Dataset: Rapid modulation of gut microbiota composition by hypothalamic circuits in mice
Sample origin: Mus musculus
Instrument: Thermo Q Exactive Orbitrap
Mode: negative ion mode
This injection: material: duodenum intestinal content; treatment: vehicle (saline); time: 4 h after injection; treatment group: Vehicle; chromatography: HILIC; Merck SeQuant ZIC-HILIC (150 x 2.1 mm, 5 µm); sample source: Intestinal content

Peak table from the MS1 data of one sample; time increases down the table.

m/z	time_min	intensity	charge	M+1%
173.0100	14.35	4.0e4	-	-
338.1835	14.40	2.9e5	-	-
66.0098	14.40	1.1e5	-	-
392.2149	14.40	8.8e4	-	-
229.0059	14.40	7.7e4	-	-
164.8371	14.40	6.0e4	-	-
164.9487	14.40	6.0e4	-	-
207.9192	14.40	5.0e4	-	-
210.9322	14.40	4.1e4	-	-
130.0886	14.45	6.5e5	-	-
68.9958	14.45	4.0e5	-	-
91.0271	14.45	3.7e5	-	-
401.1792	14.45	2.6e5	-	-
88.0412	14.45	1.9e5	-	-
116.0730	14.45	1.6e5	-	-
368.1942	14.45	5.4e4	-	-
107.9951	14.45	5.2e4	-	-
200.0938	14.45	4.6e4	-	-
115.0162	14.45	4.5e4	-	-
280.2363	14.45	3.8e4	-	-
145.0518	14.51	1.1e5	-	-
118.0240	14.51	7.9e4	-	-
135.0463	14.51	3.6e4	-	-
154.0634	14.51	3.1e4	-	-
151.0413	14.51	3.0e4	-	-
243.0097	14.51	3.0e4	-	-
296.0516	14.56	2.7e5	-	-
91.0149	14.56	1.1e5	-	-
149.0479	14.56	8.8e4	-	-
267.0720	14.56	7.3e4	-	-
78.9577	14.56	6.5e4	-	-
135.0197	14.56	5.1e4	-	-
324.1679	14.56	4.7e4	-	-
108.0136	14.56	3.8e4	-	-
243.0623	14.56	3.2e4	-	-
185.0576	14.56	3.0e4	-	-
273.0201	14.61	4.8e5	1	9
158.0582	14.61	3.3e5	-	-
218.0359	14.61	2.7e5	-	-
594.1963	14.61	2.1e5	-	-
122.9866	14.61	1.9e5	-	-
274.0695	14.61	1.8e5	-	-
255.0097	14.61	1.0e5	-	-
229.0619	14.61	8.0e4	-	-
220.0330	14.61	7.5e4	-	-
103.0048	14.61	6.0e4	-	-
280.0355	14.61	4.8e4	-	-
140.0131	14.61	4.8e4	-	-
259.0042	14.61	4.0e4	-	-
213.1249	14.61	3.3e4	-	-
71.0139	14.67	1.8e5	-	-
272.0901	14.67	6.0e4	-	-
357.2259	14.67	5.1e4	-	-
306.0413	14.67	4.5e4	-	-
373.9949	14.67	4.2e4	-	-
137.0419	14.67	4.2e4	-	-
662.1846	14.67	3.9e4	-	-
304.2361	14.67	3.5e4	-	-
245.0544	14.72	2.8e5	-	-
479.1176	14.72	1.2e5	-	-
90.9848	14.72	9.2e4	-	-
317.0103	14.72	7.0e4	-	-
146.9246	14.72	2.4e4	-	-
267.1460	14.77	2.8e5	-	-
426.2719	14.77	1.6e5	-	-
296.9816	14.77	9.7e4	-	-
428.1209	14.77	6.2e4	-	-
99.0095	14.77	5.4e4	-	-
227.1407	14.77	5.1e4	-	-
84.0097	14.77	5.1e4	-	-
174.0999	14.77	4.6e4	-	-
78.9583	14.77	4.0e4	-	-
191.0573	14.77	3.1e4	-	-
181.0377	14.77	3.0e4	-	-
133.0520	14.77	2.6e4	-	-
154.0587	14.83	8.6e4	-	-
310.9319	14.83	5.6e4	-	-
159.0311	14.83	4.8e4	-	-
381.1897	14.83	3.8e4	-	-
313.0423	14.83	2.6e4	-	-
68.9958	14.88	3.3e5	-	-
253.1306	14.88	3.2e5	-	-
155.0474	14.88	8.7e4	-	-
320.1728	14.88	8.6e4	-	-
102.9577	14.88	5.4e4	-	-
91.0207	14.88	4.9e4	-	-
108.0436	14.88	4.5e4	-	-
210.0705	14.88	3.1e4	-	-
127.0526	14.88	2.7e4	-	-
146.9671	14.93	6.1e5	-	-
372.2250	14.93	6.7e4	-	-
167.0472	14.93	3.0e4	-	-
117.0206	14.99	8.3e5	-	-
187.1095	14.99	1.5e5	-	-
91.0234	14.99	8.2e4	-	-
187.0984	14.99	6.4e4	-	-
156.0314	14.99	2.7e4	-	-
91.0277	15.04	4.4e5	-	-
280.0260	15.04	3.7e5	-	-
142.0521	15.04	1.8e5	-	-
187.9425	15.04	1.3e5	-	-
348.0140	15.04	7.7e4	-	-
229.9375	15.04	7.6e4	-	-
130.0634	15.04	7.0e4	-	-
136.0358	15.04	5.1e4	-	-
141.0319	15.04	5.1e4	-	-
173.0576	15.04	4.3e4	-	-
173.0828	15.04	3.5e4	-	-
227.0667	15.04	2.4e4	-	-
216.9099	15.09	7.3e5	-	-
164.9485	15.09	4.6e5	-	-
98.9568	15.09	4.2e5	-	-
68.9958	15.09	3.9e5	-	-
377.9937	15.09	2.6e5	-	-
232.9320	15.09	1.6e5	1	18
124.9852	15.09	1.1e5	-	-
399.9757	15.09	7.7e4	-	-
90.9865	15.09	7.5e4	-	-
196.8856	15.09	7.0e4	-	-
249.9423	15.09	6.5e4	-	-
267.9525	15.09	4.1e4	-	-
188.9825	15.09	3.6e4	-	-
181.9386	15.15	2.0e5	-	-
182.9977	15.15	1.2e5	-	-
186.9303	15.15	7.6e4	-	-
72.9933	15.15	7.0e4	-	-
191.0205	15.15	6.4e4	-	-
165.0759	15.15	3.8e4	-	-
127.0414	15.15	3.0e4	-	-
154.9199	15.20	7.0e4	-	-
96.0099	15.20	5.6e4	-	-
254.9166	15.20	3.3e4	-	-
138.8612	15.20	3.1e4	-	-
264.8721	15.20	2.6e4	-	-
134.8664	15.25	2.3e5	-	-
175.0258	15.25	2.0e5	-	-
163.0412	15.25	6.6e4	-	-
145.0154	15.25	4.8e4	-	-
221.9033	15.25	2.8e4	-	-
132.8691	15.31	4.1e5	-	-
248.9220	15.31	2.4e5	-	-
136.8643	15.31	1.2e5	-	-
324.1677	15.31	8.4e4	-	-
194.0830	15.31	5.5e4	-	-
197.0230	15.31	5.4e4	-	-
153.0317	15.31	4.8e4	-	-
226.9968	15.31	4.5e4	-	-
113.0499	15.31	4.3e4	-	-
220.9628	15.31	4.0e4	-	-
62.9853	15.31	3.6e4	-	-
139.0049	15.31	3.5e4	-	-
68.9958	15.36	4.0e5	-	-
214.8806	15.36	2.3e5	-	-
71.0139	15.36	2.0e5	-	-
83.0256	15.36	1.4e5	-	-
329.2196	15.36	1.0e5	-	-
102.9578	15.36	9.6e4	-	-
191.8560	15.36	7.4e4	-	-
99.0095	15.36	4.0e4	-	-
280.2365	15.36	2.9e4	-	-
224.0417	15.41	1.2e5	-	-
235.9264	15.41	6.5e4	-	-
132.0679	15.41	5.3e4	-	-
297.1129	15.41	3.9e4	-	-
236.0052	15.41	3.9e4	-	-
304.2363	15.41	3.5e4	-	-
157.9773	15.47	1.3e5	-	-
254.0154	15.47	7.6e4	-	-
185.0132	15.47	3.9e4	-	-
217.9924	15.47	3.0e4	-	-
666.1633	15.47	2.7e4	-	-
229.0045	15.52	1.0e5	-	-
359.2303	15.52	8.0e4	-	-
73.9707	15.52	4.4e4	-	-
140.0132	15.52	3.7e4	-	-
137.0468	15.52	3.0e4	-	-
258.1820	15.57	4.5e5	1	17
315.2039	15.57	2.7e5	-	-
354.1782	15.57	8.9e4	-	-
281.2486	15.57	3.8e4	-	-
90.9809	15.63	3.6e5	-	-
286.1882	15.63	2.6e5	-	-
444.1841	15.63	5.9e4	-	-
248.9604	15.63	5.7e4	-	-
240.9110	15.63	4.1e4	-	-
146.9245	15.63	3.7e4	-	-
188.9338	15.63	3.4e4	-	-
243.0097	15.63	3.3e4	-	-
158.9796	15.68	6.4e5	-	-
91.0269	15.68	3.2e5	-	-
157.0129	15.68	1.3e5	-	-
135.9722	15.68	5.7e4	-	-
161.8769	15.68	5.5e4	-	-
467.3015	15.68	5.2e4	-	-
82.9466	15.68	4.9e4	-	-
453.3046	15.68	4.1e4	-	-
160.8431	15.73	8.6e5	-	-
162.8402	15.73	8.3e5	-	-
187.8618	15.73	7.8e5	-	-
189.8589	15.73	5.4e5	-	-
